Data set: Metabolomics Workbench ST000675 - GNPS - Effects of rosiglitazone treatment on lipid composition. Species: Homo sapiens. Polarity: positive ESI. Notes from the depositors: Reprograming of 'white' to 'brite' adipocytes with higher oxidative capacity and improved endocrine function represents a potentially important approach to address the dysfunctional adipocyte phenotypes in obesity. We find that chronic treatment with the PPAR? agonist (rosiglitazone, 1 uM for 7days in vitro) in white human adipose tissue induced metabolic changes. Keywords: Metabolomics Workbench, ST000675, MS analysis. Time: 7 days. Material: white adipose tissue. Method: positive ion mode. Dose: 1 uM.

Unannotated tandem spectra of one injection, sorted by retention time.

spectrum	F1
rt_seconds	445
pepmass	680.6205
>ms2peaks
- 439.2047 9
- 495.2664 26
- 551.3296 33
- 607.3916 47
- 663.4523 100

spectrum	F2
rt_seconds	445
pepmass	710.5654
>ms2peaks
- 361.2811 7
- 389.3055 20
- 411.2767 11
- 411.3159 11
- 437.2956 24
- 437.3252 34
- 439.3097 22
- 439.3461 9
- 451.3449 5
- 465.3198 11
- 465.3535 16
- 467.3687 14
- 493.3906 18
- 495.4443 6
- 521.4579 26
- 549.4841 100
- 576.5010 5
- 577.5128 14
- 609.3951 4
- 665.4509 10
- 675.5420 4
- 693.5436 16

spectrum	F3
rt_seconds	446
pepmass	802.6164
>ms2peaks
- 184.0723 3
- 185.0800 1
- 468.3427 1
- 503.3227 1
- 503.3511 2
- 505.3507 13
- 520.4048 1
- 547.4522 1
- 575.5012 4
- 577.5217 1
- 597.5062 2
- 599.5052 9
- 601.5214 17
- 603.5438 2
- 616.4998 2
- 617.5652 2
- 749.4836 1
- 767.6119 9
- 784.6285 1
- 785.5925 7
- 785.6531 1
- 802.6245 100

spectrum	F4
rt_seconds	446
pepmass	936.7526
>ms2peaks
- 261.2212 2
- 277.2167 2
- 313.2758 2
- 467.3730 9
- 489.3574 3
- 505.3533 3
- 507.4034 4
- 529.3869 3
- 545.3859 3
- 573.4886 6
- 575.5042 2
- 589.4837 7
- 611.4712 4
- 767.6179 6
- 785.6287 2
- 849.6954 3
- 851.7109 11
- 867.7081 11
- 883.7042 2
- 900.7300 3
- 918.7358 3
- 936.7488 100

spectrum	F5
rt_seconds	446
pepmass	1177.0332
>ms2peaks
- 263.2389 4
- 311.2592 3
- 313.2762 25
- 337.2760 14
- 549.4869 28
- 567.4877 4
- 575.5046 38
- 584.5206 21
- 593.5063 7
- 610.5410 100
- 1177.0189 18

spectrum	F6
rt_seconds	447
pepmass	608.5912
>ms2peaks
- 263.2364 7
- 311.2569 27
- 313.2737 34
- 327.0743 6
- 328.0752 5
- 335.2620 18
- 337.2760 25
- 383.1386 17
- 384.1463 17
- 439.1996 17
- 439.2224 8
- 440.2062 37
- 495.2686 38
- 496.2708 89
- 496.2971 9
- 499.4512 5
- 551.3597 5
- 552.3370 100
- 573.4890 48
- 573.5116 15
- 575.5073 36
- 591.5002 25

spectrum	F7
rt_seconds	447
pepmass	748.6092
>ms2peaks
- 263.2404 2
- 337.2661 3
- 449.3109 3
- 449.3300 2
- 451.3455 22
- 453.3457 2
- 463.3453 2
- 475.3416 8
- 477.3599 20
- 503.3754 15
- 505.3859 2
- 521.4736 3
- 547.4728 6
- 573.4881 16
- 577.5256 2
- 601.5038 2
- 601.5340 2
- 633.5767 5
- 730.5925 2
- 731.5719 11
- 731.5963 9
- 748.6086 100

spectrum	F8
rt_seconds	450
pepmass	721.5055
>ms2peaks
- 59.0636 5
- 103.0866 2
- 338.2889 2
- 421.2898 4
- 421.3097 5
- 422.2975 12
- 423.3068 8
- 424.3114 8
- 448.3054 4
- 576.5089 7
- 579.5333 4
- 580.5448 20
- 601.5280 7
- 602.5231 48
- 606.5513 13
- 606.5819 4
- 663.4439 2
- 686.5391 2
- 704.5560 6
- 721.5048 100

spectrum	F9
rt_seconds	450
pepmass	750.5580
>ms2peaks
- 88.1140 19
- 313.2711 4
- 435.3339 7
- 437.3616 5
- 451.3081 28
- 453.3217 31
- 463.3761 4
- 477.3230 46
- 479.3407 32
- 491.4192 8
- 519.4387 4
- 523.4665 5
- 533.4317 3
- 535.4404 5
- 547.4620 6
- 563.4691 7
- 575.5031 100
- 577.5126 9
- 589.4971 6
- 609.5212 3
- 715.5860 18
- 733.5793 15

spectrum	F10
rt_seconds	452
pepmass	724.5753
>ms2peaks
- 425.2907 6
- 425.3250 4
- 450.3295 3
- 451.3086 17
- 451.3428 4
- 453.3256 11
- 465.3913 3
- 467.4141 2
- 479.3333 4
- 493.4284 2
- 507.3986 2
- 535.4548 2
- 549.4902 32
- 563.5175 2
- 575.5063 4
- 577.5129 7
- 642.5145 13
- 664.4605 2
- 664.4865 2
- 707.5836 6
- 722.2247 2
- 724.5773 100

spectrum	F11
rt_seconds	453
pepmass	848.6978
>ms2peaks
- 489.3572 3
- 491.3633 2
- 519.4436 16
- 531.3929 4
- 533.4215 9
- 549.3952 5
- 549.4911 4
- 559.4413 3
- 575.4059 4
- 575.4911 2
- 575.5117 3
- 577.5214 8
- 601.5223 4
- 603.5430 3
- 613.4888 16
- 663.6266 3
- 689.5365 12
- 795.6505 4
- 813.6602 22
- 830.6663 2
- 831.6465 9
- 848.6859 100

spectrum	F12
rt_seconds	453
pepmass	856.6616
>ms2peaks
- 339.2874 1
- 467.3834 2
- 491.3730 2
- 539.3831 2
- 541.3845 2
- 547.3806 1
- 557.3830 10
- 559.3995 15
- 561.4158 7
- 565.3887 1
- 574.4149 2
- 575.5013 1
- 577.5162 3
- 599.5032 12
- 601.5135 4
- 769.5865 1
- 796.6209 2
- 821.6262 2
- 838.6336 1
- 839.6251 5
- 839.6477 1
- 856.6665 100

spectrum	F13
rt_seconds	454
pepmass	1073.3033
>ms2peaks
- 209.0164 1
- 221.0860 1
- 311.3101 3
- 341.0085 2
- 342.0291 1
- 355.0694 15
- 356.0683 1
- 371.0983 6
- 372.1006 5
- 429.0954 8
- 430.1007 7
- 445.1186 5
- 445.1383 2
- 446.1202 1
- 453.3366 3
- 503.1109 7
- 504.1106 1
- 577.1166 1
- 641.5120 2
- 1038.2675 5
- 1038.3097 3
- 1073.3123 100

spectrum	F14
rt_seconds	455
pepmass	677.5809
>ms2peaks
- 59.0637 29
- 245.2260 3
- 261.2234 3
- 262.2253 3
- 263.2385 5
- 264.2397 6
- 377.2698 5
- 378.2729 6
- 379.2868 74
- 380.2874 100
- 381.3012 8
- 382.3088 9
- 406.3008 3
- 490.3976 8
- 579.5363 12
- 600.5103 51
- 660.5272 47

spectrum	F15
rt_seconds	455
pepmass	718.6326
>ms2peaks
- 59.0658 1
- 83.0888 1
- 100.1129 21
- 184.0764 2
- 319.1960 6
- 320.1984 4
- 321.2056 1
- 327.2873 5
- 375.2184 2
- 392.2931 2
- 428.3678 2
- 450.2916 1
- 461.3193 1
- 489.4011 1
- 575.4954 1
- 577.5245 4
- 603.5343 29
- 611.2749 1
- 658.4816 13
- 701.5173 3
- 701.5574 1
- 718.6313 100

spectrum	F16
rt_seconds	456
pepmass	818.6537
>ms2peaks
- 263.2357 1
- 501.3586 2
- 519.3704 9
- 521.3826 19
- 545.3806 31
- 547.3975 5
- 575.5039 21
- 577.5130 2
- 601.5086 1
- 601.5286 1
- 603.5399 3
- 633.5857 3
- 783.6138 5
- 801.6282 4
- 818.6507 100

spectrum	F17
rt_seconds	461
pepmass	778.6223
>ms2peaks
- 337.2749 2
- 339.2935 2
- 465.3937 2
- 478.3261 3
- 479.3358 8
- 479.3696 4
- 480.3433 3
- 481.3532 11
- 491.4131 2
- 505.3525 11
- 507.3694 5
- 533.3878 2
- 547.4689 1
- 575.5051 10
- 577.5204 15
- 589.4763 1
- 601.5236 6
- 602.5229 2
- 603.5256 8
- 743.6201 16
- 761.6204 7
- 778.6219 100

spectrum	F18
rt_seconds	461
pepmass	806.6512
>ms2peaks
- 223.1317 1
- 489.3631 2
- 507.3663 12
- 508.3766 1
- 515.3781 2
- 533.3837 19
- 535.3986 9
- 549.4904 10
- 551.5017 1
- 561.4163 4
- 575.4932 2
- 575.5131 1
- 577.5173 7
- 601.5246 1
- 603.5329 4
- 604.5405 2
- 605.5487 3
- 665.5926 2
- 753.6019 1
- 771.6117 6
- 789.6361 5
- 806.6470 100

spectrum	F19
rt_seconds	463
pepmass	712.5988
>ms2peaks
- 339.2877 6
- 439.3423 47
- 467.3722 31
- 523.4734 31
- 551.5042 5
- 630.5222 2
- 677.5451 4
- 695.5613 8
- 712.6006 100

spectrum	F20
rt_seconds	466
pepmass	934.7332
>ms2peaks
- 273.1848 2
- 291.1959 2
- 547.4373 2
- 555.4432 2
- 571.4358 3
- 575.5047 29
- 577.5182 3
- 585.4465 3
- 601.4457 2
- 603.4628 6
- 617.4445 2
- 627.4615 8
- 643.4559 4
- 661.4647 3
- 811.6774 5
- 823.6795 6
- 865.6916 12
- 881.6854 3
- 883.6993 5
- 899.6943 6
- 917.7021 2
- 934.7345 100

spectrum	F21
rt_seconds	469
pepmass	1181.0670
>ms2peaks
- 313.2747 26
- 339.2898 22
- 551.5044 63
- 569.5150 5
- 577.5182 51
- 586.5389 26
- 595.5341 12
- 612.5562 100
- 1181.0581 36

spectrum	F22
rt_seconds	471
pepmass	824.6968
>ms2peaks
- 277.2151 10
- 465.3239 42
- 467.3555 24
- 495.4410 81
- 507.3567 12
- 507.3993 15
- 533.4217 80
- 547.4713 19
- 549.4899 12
- 551.4198 13
- 551.5024 25
- 561.4545 34
- 575.5034 12
- 577.5190 30
- 589.4809 52
- 603.5298 39
- 665.5370 18
- 683.5959 62
- 771.6476 17
- 789.6586 100
- 806.6729 11
- 807.6229 31

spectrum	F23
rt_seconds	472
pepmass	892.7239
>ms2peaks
- 277.2167 2
- 463.3428 2
- 489.3564 4
- 491.3712 2
- 503.3764 2
- 547.4721 17
- 549.4876 3
- 559.4345 3
- 561.4488 6
- 587.4660 8
- 603.4592 2
- 613.4827 8
- 615.4980 3
- 619.4542 2
- 629.4761 2
- 717.5690 19
- 823.6843 2
- 839.6793 2
- 841.6911 12
- 857.6797 5
- 875.6964 3
- 892.7229 100

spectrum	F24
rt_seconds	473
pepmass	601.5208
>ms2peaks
- 269.2271 3
- 313.2726 20
- 314.2771 18
- 327.2890 20
- 328.2931 22
- 361.2714 10
- 509.4756 2
- 565.5143 3
- 566.5228 79
- 584.5291 4
- 601.5254 100

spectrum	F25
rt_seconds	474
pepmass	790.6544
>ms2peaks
- 337.2761 1
- 490.3502 2
- 490.3700 2
- 491.3716 23
- 492.3764 4
- 493.3879 29
- 516.3834 4
- 517.3849 15
- 519.3978 4
- 519.4170 2
- 521.4575 2
- 573.4871 4
- 575.5003 5
- 577.5131 2
- 601.5190 16
- 603.5198 2
- 604.5308 1
- 605.5477 34
- 755.6302 2
- 772.5995 2
- 773.6249 20
- 790.6492 100

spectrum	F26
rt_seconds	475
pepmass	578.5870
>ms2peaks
- 266.2849 61
- 284.2951 11
- 312.3272 26
- 560.5770 66
- 578.5822 100

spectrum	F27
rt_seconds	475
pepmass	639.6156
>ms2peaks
- 265.2527 4
- 266.2564 3
- 337.2744 5
- 338.2777 6
- 339.2887 64
- 340.2924 63
- 341.3066 6
- 342.3090 7
- 603.5344 5
- 604.5356 100
- 622.5474 14

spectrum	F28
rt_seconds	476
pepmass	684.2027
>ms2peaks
- 147.0668 2
- 207.0324 3
- 221.0849 5
- 266.9981 2
- 281.0529 4
- 295.1000 2
- 341.0177 19
- 355.0715 13
- 400.9869 4
- 415.0476 1
- 429.0888 31
- 445.1189 1
- 489.0518 1
- 684.2021 100

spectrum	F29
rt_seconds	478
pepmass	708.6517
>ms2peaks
- 88.0755 4
- 88.1138 76
- 381.3027 3
- 425.2981 6
- 435.3115 5
- 437.3469 3
- 451.3075 27
- 451.3323 3
- 575.5037 11
- 593.5027 6
- 593.5604 6
- 607.4119 3
- 626.5176 3
- 648.4954 3
- 663.4401 10
- 691.5168 3
- 691.5648 5
- 691.5886 3
- 708.6440 100

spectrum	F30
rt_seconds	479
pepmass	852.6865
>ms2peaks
- 491.3835 2
- 493.3549 7
- 519.3651 3
- 521.4578 9
- 522.4610 3
- 523.4639 5
- 535.4247 3
- 555.4062 9
- 561.4522 6
- 563.4659 2
- 575.5010 3
- 577.5285 3
- 579.5279 3
- 589.4796 6
- 599.5048 7
- 603.5341 6
- 617.5089 6
- 799.6613 3
- 817.6833 20
- 835.6452 11
- 835.6946 3
- 852.6977 100
